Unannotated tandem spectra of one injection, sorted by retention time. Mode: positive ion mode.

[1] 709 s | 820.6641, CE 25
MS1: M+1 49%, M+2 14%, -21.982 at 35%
| m/z | rel. int. |
|---|---|
| 820.664 | 100 |
| 184.074 | 16 |
| 185.078 | 1 |
| 76.023 | 1 |
| 86.098 | 1 |
| 363.249 | 1 |
| 198.106 | 1 |

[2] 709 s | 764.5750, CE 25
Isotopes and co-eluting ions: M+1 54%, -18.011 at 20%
| m/z | rel. int. |
|---|---|
| 102.128 | 100 |
| 184.073 | 8 |
| 551.949 | 2 |
| 89.112 | 2 |

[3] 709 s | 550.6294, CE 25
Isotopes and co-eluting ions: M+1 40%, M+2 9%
| m/z | rel. int. |
|---|---|
| 550.629 | 100 |
| 97.485 | 1 |
| 131.152 | 1 |

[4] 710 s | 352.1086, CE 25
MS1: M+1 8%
| m/z | rel. int. |
|---|---|
| 102.128 | 100 |
| 344.835 | 8 |
| 344.784 | 7 |

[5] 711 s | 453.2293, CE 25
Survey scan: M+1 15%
| m/z | rel. int. |
|---|---|
| 102.128 | 100 |
| 442.655 | 3 |
| 129.169 | 2 |
| 118.127 | 2 |

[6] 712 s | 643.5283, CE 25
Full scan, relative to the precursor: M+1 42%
| m/z | rel. int. |
|---|---|
| 643.520 | 100 |
| 339.286 | 3 |
| 361.270 | 2 |

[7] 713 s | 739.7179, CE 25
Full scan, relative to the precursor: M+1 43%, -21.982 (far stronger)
| m/z | rel. int. |
|---|---|
| 739.715 | 100 |
| 615.614 | 31 |
| 147.089 | 17 |
| 218.129 | 9 |
| 348.041 | 7 |
| 415.089 | 7 |
| 77.059 | 7 |
| 229.784 | 7 |
| 603.532 | 6 |

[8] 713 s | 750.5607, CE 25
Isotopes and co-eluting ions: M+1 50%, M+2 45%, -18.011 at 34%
| m/z | rel. int. |
|---|---|
| 88.113 | 100 |
| 184.074 | 55 |
| 185.076 | 13 |
| 580.482 | 11 |
| 144.887 | 3 |
| 687.592 | 3 |
| 230.246 | 3 |
| 97.053 | 3 |
| 140.057 | 3 |

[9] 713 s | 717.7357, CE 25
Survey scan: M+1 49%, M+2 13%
| m/z | rel. int. |
|---|---|
| 125.108 | 100 |
| 593.635 | 100 |
| 717.735 | 10 |
| 522.598 | 6 |
| 674.692 | 4 |
| 84.082 | 3 |
| 662.690 | 1 |
| 155.119 | 1 |
| 534.599 | 1 |

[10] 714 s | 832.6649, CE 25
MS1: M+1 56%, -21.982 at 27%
| m/z | rel. int. |
|---|---|
| 832.664 | 100 |
| 184.073 | 1 |
| 208.161 | 1 |

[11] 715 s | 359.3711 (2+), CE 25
| m/z | rel. int. |
|---|---|
| 337.850 | 100 |
| 338.351 | 24 |
| 97.483 | 6 |
| 359.371 | 5 |
| 344.860 | 3 |
| 302.812 | 3 |
| 337.544 | 3 |
| 307.233 | 3 |
| 313.133 | 3 |
| 125.470 | 3 |
| 94.301 | 2 |
| 151.479 | 2 |
| 218.880 | 2 |
| 136.821 | 2 |
| 125.108 | 2 |
| 99.395 | 2 |
| 81.379 | 2 |
| 86.344 | 2 |

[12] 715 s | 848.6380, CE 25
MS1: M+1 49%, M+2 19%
| m/z | rel. int. |
|---|---|
| 848.638 | 100 |
| 184.074 | 3 |
| 663.621 | 3 |
| 645.633 | 1 |
| 633.269 | 1 |

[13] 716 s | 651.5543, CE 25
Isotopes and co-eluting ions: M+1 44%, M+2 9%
| m/z | rel. int. |
|---|---|
| 651.553 | 100 |
| 633.638 | 10 |
| 284.294 | 2 |
| 285.299 | 2 |
| 265.274 | 1 |
| 266.283 | 1 |
| 615.620 | 1 |
| 602.872 | 1 |
| 295.960 | 1 |
| 94.879 | 1 |
| 267.287 | 1 |
| 475.327 | 1 |
| 472.371 | 1 |

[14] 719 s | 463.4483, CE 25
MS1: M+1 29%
| m/z | rel. int. |
|---|---|
| 463.449 | 100 |
| 407.385 | 1 |

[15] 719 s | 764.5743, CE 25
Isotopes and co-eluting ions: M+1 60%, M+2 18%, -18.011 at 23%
| m/z | rel. int. |
|---|---|
| 102.128 | 100 |
| 184.073 | 5 |
| 580.470 | 3 |
| 580.389 | 2 |
| 703.901 | 2 |
| 185.077 | 1 |
| 405.705 | 1 |

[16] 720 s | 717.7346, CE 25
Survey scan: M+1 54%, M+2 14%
| m/z | rel. int. |
|---|---|
| 125.108 | 100 |
| 593.635 | 99 |
| 717.735 | 12 |
| 522.598 | 6 |
| 674.689 | 5 |
| 84.082 | 4 |
| 196.145 | 3 |
| 548.615 | 2 |
| 153.102 | 1 |
| 662.693 | 1 |
| 155.118 | 1 |
| 127.123 | 1 |

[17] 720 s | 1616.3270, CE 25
| m/z | rel. int. |
|---|---|
| 832.663 | 100 |
| 833.667 | 97 |
| 806.648 | 83 |
| 807.651 | 79 |
| 97.481 | 8 |
| 92.630 | 5 |
| 92.518 | 5 |
| 89.739 | 5 |
| 89.627 | 4 |
| 806.799 | 4 |
| 1454.390 | 3 |
| 92.625 | 2 |
| 352.493 | 2 |
| 1143.442 | 2 |
| 848.142 | 2 |
| 283.555 | 2 |
| 1028.761 | 2 |
| 230.989 | 2 |

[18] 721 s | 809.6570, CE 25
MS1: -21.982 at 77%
| m/z | rel. int. |
|---|---|
| 809.658 | 100 |
| 89.962 | 5 |
| 626.588 | 4 |
| 264.270 | 3 |
| 750.581 | 3 |
| 146.982 | 2 |
| 184.074 | 2 |
| 782.558 | 1 |
| 89.956 | 1 |
| 86.097 | 1 |
| 749.988 | 1 |
| 458.931 | 1 |
| 526.947 | 1 |
| 313.372 | 1 |
| 574.342 | 1 |
| 259.120 | 1 |
| 209.756 | 1 |
| 356.234 | 1 |

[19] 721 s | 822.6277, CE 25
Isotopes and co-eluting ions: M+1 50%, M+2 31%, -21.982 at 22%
| m/z | rel. int. |
|---|---|
| 822.622 | 100 |
| 164.008 | 23 |
| 681.582 | 13 |
| 120.966 | 12 |
| 184.074 | 12 |
| 659.600 | 7 |
| 779.557 | 5 |
| 264.270 | 2 |
| 763.557 | 2 |
| 185.078 | 2 |
| 482.409 | 2 |
| 146.983 | 1 |
| 594.534 | 1 |
| 204.143 | 1 |
| 472.831 | 1 |
| 149.133 | 1 |
| 618.725 | 1 |
| 319.242 | 1 |

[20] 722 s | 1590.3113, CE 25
| m/z | rel. int. |
|---|---|
| 807.651 | 100 |
| 806.648 | 99 |
| 97.482 | 9 |
| 806.797 | 6 |
| 89.739 | 6 |
| 89.627 | 6 |
| 89.622 | 4 |
| 330.370 | 4 |
| 555.688 | 4 |
| 86.097 | 4 |
| 94.469 | 3 |
| 89.734 | 3 |
| 143.607 | 3 |
| 131.929 | 3 |
| 101.046 | 3 |
| 118.412 | 3 |

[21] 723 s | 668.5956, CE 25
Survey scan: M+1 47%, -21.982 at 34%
| m/z | rel. int. |
|---|---|
| 668.595 | 100 |
| 668.358 | 1 |
| 668.829 | 1 |

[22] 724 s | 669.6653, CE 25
| m/z | rel. int. |
|---|---|
| 148.076 | 100 |
| 522.598 | 57 |
| 105.034 | 7 |
| 522.527 | 5 |

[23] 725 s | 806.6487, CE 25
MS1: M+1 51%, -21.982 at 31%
| m/z | rel. int. |
|---|---|
| 806.648 | 100 |
| 806.333 | 1 |
| 806.962 | 1 |
| 806.898 | 1 |

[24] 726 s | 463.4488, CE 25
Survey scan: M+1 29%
| m/z | rel. int. |
|---|---|
| 463.449 | 100 |
| 407.384 | 1 |
| 115.857 | 1 |
| 115.864 | 1 |
| 83.886 | 1 |

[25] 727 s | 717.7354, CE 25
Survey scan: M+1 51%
| m/z | rel. int. |
|---|---|
| 593.635 | 100 |
| 125.108 | 94 |
| 717.737 | 16 |
| 674.692 | 10 |
| 522.599 | 6 |
| 84.081 | 5 |
| 196.145 | 5 |
| 593.732 | 3 |
| 593.538 | 3 |
| 593.711 | 2 |
| 155.118 | 1 |
| 376.023 | 1 |
| 534.596 | 1 |
| 89.946 | 1 |
| 505.156 | 1 |

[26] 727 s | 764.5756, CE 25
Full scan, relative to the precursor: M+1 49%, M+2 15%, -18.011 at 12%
| m/z | rel. int. |
|---|---|
| 102.128 | 100 |
| 184.073 | 6 |
| 579.265 | 2 |
| 329.779 | 2 |
| 567.704 | 2 |
| 755.075 | 2 |
| 118.965 | 2 |
| 91.068 | 1 |

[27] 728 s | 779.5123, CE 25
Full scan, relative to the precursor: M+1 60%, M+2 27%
| m/z | rel. int. |
|---|---|
| 779.511 | 100 |
| 91.055 | 1 |
| 549.060 | 1 |
| 306.156 | 1 |
| 77.974 | 1 |

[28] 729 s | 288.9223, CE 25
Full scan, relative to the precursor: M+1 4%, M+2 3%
| m/z | rel. int. |
|---|---|
| 90.977 | 100 |
| 220.935 | 37 |
| 97.480 | 8 |
| 97.485 | 8 |
| 85.936 | 5 |
| 82.148 | 5 |
| 79.716 | 5 |
| 226.367 | 5 |

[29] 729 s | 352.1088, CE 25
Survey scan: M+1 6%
| m/z | rel. int. |
|---|---|
| 102.128 | 100 |
| 347.056 | 3 |
| 211.062 | 2 |

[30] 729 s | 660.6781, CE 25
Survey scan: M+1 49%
| m/z | rel. int. |
|---|---|
| 660.679 | 100 |
| 139.087 | 20 |
| 522.598 | 8 |
| 534.598 | 4 |
| 591.623 | 2 |
| 111.092 | 1 |
| 83.086 | 1 |
| 81.071 | 1 |
| 81.890 | 1 |

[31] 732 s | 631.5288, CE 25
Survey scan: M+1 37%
| m/z | rel. int. |
|---|---|
| 631.528 | 100 |
| 262.253 | 13 |
| 263.257 | 9 |
| 264.269 | 5 |
| 300.323 | 3 |
| 502.943 | 3 |
| 517.019 | 3 |
| 151.100 | 3 |
| 213.015 | 3 |

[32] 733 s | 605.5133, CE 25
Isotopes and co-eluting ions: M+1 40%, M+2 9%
| m/z | rel. int. |
|---|---|
| 605.511 | 100 |
| 580.399 | 27 |
| 97.480 | 9 |
| 79.682 | 7 |
| 252.469 | 6 |

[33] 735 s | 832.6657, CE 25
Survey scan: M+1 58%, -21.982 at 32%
| m/z | rel. int. |
|---|---|
| 832.664 | 100 |
| 184.073 | 6 |
| 92.519 | 5 |
| 97.482 | 4 |
| 92.513 | 2 |
| 175.494 | 1 |
| 168.277 | 1 |
| 523.907 | 1 |
| 138.354 | 1 |

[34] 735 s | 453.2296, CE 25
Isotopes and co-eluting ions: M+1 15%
| m/z | rel. int. |
|---|---|
| 102.128 | 100 |
| 97.481 | 7 |
| 125.465 | 2 |
| 175.743 | 2 |
| 77.905 | 2 |
| 75.423 | 2 |
| 143.242 | 2 |

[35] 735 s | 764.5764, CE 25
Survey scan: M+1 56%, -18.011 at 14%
| m/z | rel. int. |
|---|---|
| 102.128 | 100 |
| 184.073 | 4 |
| 723.416 | 2 |
| 555.473 | 2 |
| 323.780 | 2 |
| 85.103 | 2 |
| 265.838 | 1 |
| 243.025 | 1 |
| 211.138 | 1 |

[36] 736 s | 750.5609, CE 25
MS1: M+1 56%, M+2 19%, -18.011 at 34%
| m/z | rel. int. |
|---|---|
| 88.113 | 100 |
| 184.074 | 15 |
| 580.367 | 13 |
| 593.632 | 4 |
| 185.076 | 4 |
| 92.913 | 3 |
| 82.887 | 3 |
| 104.861 | 3 |

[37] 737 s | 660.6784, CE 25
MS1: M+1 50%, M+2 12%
| m/z | rel. int. |
|---|---|
| 660.677 | 100 |
| 139.087 | 18 |
| 522.598 | 7 |
| 534.598 | 5 |
| 296.332 | 2 |
| 591.620 | 2 |
| 111.092 | 1 |
| 88.939 | 1 |
| 648.395 | 1 |
| 280.172 | 1 |
| 300.951 | 1 |

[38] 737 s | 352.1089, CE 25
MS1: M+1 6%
| m/z | rel. int. |
|---|---|
| 102.128 | 100 |
| 167.115 | 3 |
| 230.833 | 2 |
| 135.165 | 2 |

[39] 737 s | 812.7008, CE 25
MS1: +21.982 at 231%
| m/z | rel. int. |
|---|---|
| 632.634 | 100 |
| 284.295 | 23 |
| 650.644 | 15 |
| 266.284 | 11 |
| 184.074 | 11 |
| 302.306 | 7 |
| 207.998 | 6 |
| 146.982 | 5 |
| 614.623 | 5 |
| 753.580 | 3 |
| 86.097 | 3 |
| 366.372 | 2 |
| 629.610 | 2 |
| 263.256 | 2 |
| 109.101 | 2 |
| 81.070 | 2 |
| 647.646 | 2 |
| 417.704 | 1 |

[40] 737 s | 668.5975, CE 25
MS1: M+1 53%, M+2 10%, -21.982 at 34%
| m/z | rel. int. |
|---|---|
| 384.384 | 100 |
| 311.295 | 76 |
| 606.623 | 12 |
| 384.428 | 11 |
| 457.939 | 6 |
| 179.177 | 6 |

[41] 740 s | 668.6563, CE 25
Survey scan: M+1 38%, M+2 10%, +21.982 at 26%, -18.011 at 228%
| m/z | rel. int. |
|---|---|
| 384.384 | 100 |
| 311.294 | 84 |
| 384.337 | 10 |
| 606.621 | 6 |
| 82.869 | 5 |
| 562.164 | 5 |
| 214.226 | 5 |

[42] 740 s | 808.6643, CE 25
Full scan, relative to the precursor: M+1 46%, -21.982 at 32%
| m/z | rel. int. |
|---|---|
| 808.664 | 100 |
| 184.074 | 3 |
| 202.171 | 1 |
| 146.982 | 1 |
| 625.522 | 1 |

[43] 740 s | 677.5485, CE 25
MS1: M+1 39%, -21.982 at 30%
| m/z | rel. int. |
|---|---|
| 677.549 | 100 |
| 601.453 | 3 |
| 662.300 | 3 |
| 494.097 | 3 |
| 85.885 | 3 |
| 171.043 | 2 |

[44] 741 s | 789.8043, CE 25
| m/z | rel. int. |
|---|---|
| 184.073 | 100 |
| 789.802 | 30 |
| 185.077 | 7 |
| 207.161 | 4 |
| 86.097 | 4 |
| 565.639 | 3 |
| 123.092 | 3 |
| 715.721 | 3 |
| 125.000 | 3 |
| 208.144 | 2 |
| 225.172 | 2 |
| 548.615 | 1 |
| 84.081 | 1 |
| 608.631 | 1 |
| 609.631 | 1 |
| 500.137 | 1 |
| 692.526 | 1 |
| 513.327 | 1 |

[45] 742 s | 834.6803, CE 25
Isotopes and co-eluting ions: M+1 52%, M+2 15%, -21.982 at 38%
| m/z | rel. int. |
|---|---|
| 834.680 | 100 |
| 355.069 | 1 |

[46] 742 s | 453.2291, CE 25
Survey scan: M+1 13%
| m/z | rel. int. |
|---|---|
| 102.128 | 100 |
| 97.484 | 12 |
| 97.478 | 6 |
| 187.546 | 3 |
| 187.318 | 3 |
| 93.175 | 3 |
| 85.018 | 3 |

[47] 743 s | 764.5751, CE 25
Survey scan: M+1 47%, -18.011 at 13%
| m/z | rel. int. |
|---|---|
| 102.128 | 100 |
| 184.074 | 3 |
| 727.219 | 2 |
| 637.538 | 2 |
| 508.320 | 2 |

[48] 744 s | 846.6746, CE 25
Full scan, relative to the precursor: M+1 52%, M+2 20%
| m/z | rel. int. |
|---|---|
| 184.074 | 100 |
| 846.680 | 18 |
| 661.611 | 7 |
| 86.097 | 3 |
| 700.307 | 2 |
| 154.953 | 1 |
| 620.900 | 1 |
| 281.743 | 1 |
| 169.182 | 1 |
| 87.885 | 1 |
| 77.949 | 1 |
| 205.800 | 1 |

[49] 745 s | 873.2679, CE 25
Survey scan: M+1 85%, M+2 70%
| m/z | rel. int. |
|---|---|
| 424.299 | 100 |
| 312.044 | 97 |
| 78.032 | 77 |

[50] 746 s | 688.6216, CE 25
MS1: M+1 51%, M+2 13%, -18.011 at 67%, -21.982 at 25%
| m/z | rel. int. |
|---|---|
| 688.622 | 100 |
| 97.486 | 6 |
| 97.479 | 5 |
| 76.513 | 5 |
| 199.388 | 3 |
| 90.858 | 3 |
| 118.776 | 3 |
| 390.622 | 3 |
| 114.066 | 2 |

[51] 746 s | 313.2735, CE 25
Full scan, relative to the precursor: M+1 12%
| m/z | rel. int. |
|---|---|
| 313.273 | 100 |
| 81.071 | 95 |
| 271.226 | 90 |
| 83.086 | 66 |
| 160.887 | 63 |
| 95.086 | 61 |
| 86.019 | 57 |
| 101.102 | 51 |

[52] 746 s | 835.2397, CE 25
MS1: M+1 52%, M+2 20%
| m/z | rel. int. |
|---|---|
| 357.068 | 100 |
| 356.071 | 96 |
| 355.070 | 93 |
| 299.062 | 84 |
| 239.095 | 69 |
| 300.063 | 64 |
| 358.068 | 50 |
| 301.059 | 49 |
| 167.056 | 46 |
| 91.058 | 46 |
| 240.096 | 39 |
| 241.092 | 29 |
| 225.043 | 26 |
| 285.009 | 25 |
| 360.029 | 25 |
| 361.027 | 23 |
| 359.028 | 23 |
| 149.045 | 21 |

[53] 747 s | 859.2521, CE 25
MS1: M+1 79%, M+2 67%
| m/z | rel. int. |
|---|---|
| 535.881 | 100 |
| 843.664 | 97 |
| 553.344 | 93 |
| 380.175 | 92 |
| 217.898 | 83 |
| 216.791 | 75 |

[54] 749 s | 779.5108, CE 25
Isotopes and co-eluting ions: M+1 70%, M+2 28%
| m/z | rel. int. |
|---|---|
| 779.511 | 100 |
| 184.074 | 2 |
| 189.171 | 2 |
| 181.782 | 2 |
| 168.839 | 2 |
| 234.123 | 2 |

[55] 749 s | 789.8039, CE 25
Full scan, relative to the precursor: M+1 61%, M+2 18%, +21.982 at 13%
| m/z | rel. int. |
|---|---|
| 184.073 | 100 |
| 789.803 | 55 |
| 185.077 | 9 |
| 565.642 | 7 |
| 208.145 | 6 |
| 123.092 | 5 |
| 207.162 | 5 |
| 86.097 | 4 |
| 715.722 | 3 |
| 225.172 | 3 |
| 268.212 | 3 |
| 522.598 | 2 |
| 610.223 | 2 |
| 262.804 | 2 |
| 532.440 | 2 |
| 277.258 | 2 |
| 457.197 | 2 |
| 327.880 | 2 |

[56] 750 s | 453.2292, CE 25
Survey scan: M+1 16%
| m/z | rel. int. |
|---|---|
| 102.128 | 100 |
| 97.484 | 9 |
| 224.555 | 3 |
| 107.264 | 2 |
| 103.464 | 2 |
| 111.610 | 2 |
| 178.861 | 2 |
| 94.617 | 2 |
| 100.142 | 2 |

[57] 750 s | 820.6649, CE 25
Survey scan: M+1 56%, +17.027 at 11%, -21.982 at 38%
| m/z | rel. int. |
|---|---|
| 820.664 | 100 |
| 184.074 | 3 |
| 453.414 | 1 |
| 205.168 | 1 |
| 86.098 | 1 |

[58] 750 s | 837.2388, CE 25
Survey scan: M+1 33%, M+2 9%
| m/z | rel. int. |
|---|---|
| 778.608 | 100 |
| 184.074 | 99 |
| 357.069 | 97 |
| 358.072 | 88 |
| 239.095 | 80 |
| 356.071 | 78 |
| 301.059 | 76 |
| 355.069 | 70 |
| 299.059 | 69 |
| 654.615 | 67 |
| 86.097 | 63 |
| 302.061 | 62 |
| 359.061 | 58 |
| 167.056 | 54 |
| 241.091 | 53 |
| 300.063 | 51 |
| 676.416 | 47 |
| 361.023 | 45 |

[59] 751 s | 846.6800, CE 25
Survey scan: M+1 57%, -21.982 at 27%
| m/z | rel. int. |
|---|---|
| 846.679 | 100 |
| 184.074 | 44 |
| 94.076 | 5 |
| 661.612 | 3 |
| 86.097 | 2 |
| 94.070 | 1 |
| 162.128 | 1 |
| 167.866 | 1 |

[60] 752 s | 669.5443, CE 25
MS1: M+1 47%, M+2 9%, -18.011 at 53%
| m/z | rel. int. |
|---|---|
| 669.543 | 100 |
| 651.646 | 24 |
| 282.279 | 6 |
| 300.290 | 6 |
| 219.125 | 4 |
| 301.295 | 4 |
| 599.210 | 4 |
| 537.168 | 4 |
| 136.955 | 3 |

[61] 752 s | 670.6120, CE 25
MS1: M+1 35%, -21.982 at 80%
| m/z | rel. int. |
|---|---|
| 670.607 | 100 |
| 580.157 | 17 |
| 652.649 | 7 |
| 300.758 | 5 |
| 397.327 | 5 |
| 447.240 | 4 |

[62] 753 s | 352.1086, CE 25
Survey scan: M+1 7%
| m/z | rel. int. |
|---|---|
| 102.128 | 100 |
| 319.730 | 5 |
| 269.907 | 5 |
| 250.736 | 5 |

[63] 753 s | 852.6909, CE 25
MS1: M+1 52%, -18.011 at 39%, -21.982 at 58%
| m/z | rel. int. |
|---|---|
| 852.690 | 100 |
| 184.073 | 11 |
| 711.632 | 1 |
| 505.354 | 1 |
| 371.154 | 1 |
| 328.169 | 1 |
| 213.174 | 1 |
| 346.987 | 1 |
| 376.421 | 1 |
| 150.166 | 1 |

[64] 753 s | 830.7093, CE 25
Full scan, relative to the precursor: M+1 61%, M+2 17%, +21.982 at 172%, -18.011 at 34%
| m/z | rel. int. |
|---|---|
| 650.646 | 100 |
| 184.073 | 72 |
| 668.657 | 36 |
| 300.290 | 34 |
| 282.279 | 31 |
| 264.269 | 20 |
| 632.631 | 13 |
| 318.300 | 7 |
| 607.010 | 7 |
| 368.390 | 6 |
| 521.101 | 6 |
| 355.176 | 6 |
| 564.015 | 6 |
| 538.827 | 6 |
| 265.253 | 6 |
| 429.839 | 5 |
| 345.316 | 5 |
| 330.695 | 5 |

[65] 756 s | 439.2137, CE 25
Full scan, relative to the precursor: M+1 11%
| m/z | rel. int. |
|---|---|
| 102.128 | 100 |
| 88.113 | 38 |
| 169.123 | 5 |

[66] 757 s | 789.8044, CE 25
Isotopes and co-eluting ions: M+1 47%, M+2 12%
| m/z | rel. int. |
|---|---|
| 789.803 | 100 |
| 184.073 | 64 |
| 207.161 | 12 |
| 565.643 | 11 |
| 185.077 | 8 |
| 225.171 | 8 |
| 123.092 | 7 |
| 715.720 | 6 |
| 208.145 | 6 |
| 548.617 | 5 |
| 648.601 | 4 |
| 194.130 | 4 |
| 268.214 | 3 |
| 84.081 | 2 |
| 676.444 | 2 |
| 86.097 | 2 |
| 665.197 | 2 |
| 408.418 | 2 |

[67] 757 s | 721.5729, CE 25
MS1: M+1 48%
| m/z | rel. int. |
|---|---|
| 721.580 | 100 |
| 184.074 | 12 |
| 341.303 | 4 |
| 334.930 | 3 |
| 243.988 | 3 |
| 240.135 | 2 |
| 204.812 | 2 |
| 94.879 | 2 |
| 92.883 | 2 |
| 298.348 | 2 |
| 92.098 | 2 |

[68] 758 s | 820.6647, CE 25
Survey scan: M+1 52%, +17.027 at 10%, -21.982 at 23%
| m/z | rel. int. |
|---|---|
| 820.664 | 100 |
| 184.074 | 5 |
| 612.116 | 1 |
| 199.091 | 1 |

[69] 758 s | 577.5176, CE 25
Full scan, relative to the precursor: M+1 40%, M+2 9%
| m/z | rel. int. |
|---|---|
| 577.517 | 100 |
| 97.483 | 3 |
| 307.956 | 1 |

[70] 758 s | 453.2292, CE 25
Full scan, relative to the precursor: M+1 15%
| m/z | rel. int. |
|---|---|
| 102.128 | 100 |
| 97.479 | 8 |
| 97.486 | 5 |
| 87.224 | 3 |
| 146.565 | 3 |
| 205.881 | 2 |
| 133.086 | 2 |
| 136.283 | 2 |

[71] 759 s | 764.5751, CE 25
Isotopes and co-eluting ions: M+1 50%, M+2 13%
| m/z | rel. int. |
|---|---|
| 102.128 | 100 |
| 184.075 | 2 |
| 732.433 | 1 |
| 145.852 | 1 |
| 105.013 | 1 |

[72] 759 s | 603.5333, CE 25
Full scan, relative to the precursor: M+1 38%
| m/z | rel. int. |
|---|---|
| 603.533 | 100 |
| 387.663 | 2 |
| 491.005 | 2 |
| 128.954 | 2 |
| 166.099 | 2 |
| 279.254 | 2 |
| 80.070 | 2 |
| 93.084 | 1 |
| 107.134 | 1 |

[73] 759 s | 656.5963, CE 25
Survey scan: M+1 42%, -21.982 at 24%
| m/z | rel. int. |
|---|---|
| 656.595 | 100 |
| 575.726 | 2 |
| 593.062 | 2 |
| 127.104 | 2 |
| 229.050 | 2 |
| 86.952 | 1 |

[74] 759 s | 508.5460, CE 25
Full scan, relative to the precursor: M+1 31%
| m/z | rel. int. |
|---|---|
| 508.546 | 100 |
| 433.230 | 2 |
| 342.159 | 2 |

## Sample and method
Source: Homo sapiens
MS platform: Thermo Q Exactive Orbitrap
Strain: RCC4
Method: positive ion mode
Extract: methanol-chloroform lipid extraction
Medium: DMEM with 10% fetal bovine serum
Genotype: STBD1 knockdown (shSTBD1)
Material: renal cancer cells
Title: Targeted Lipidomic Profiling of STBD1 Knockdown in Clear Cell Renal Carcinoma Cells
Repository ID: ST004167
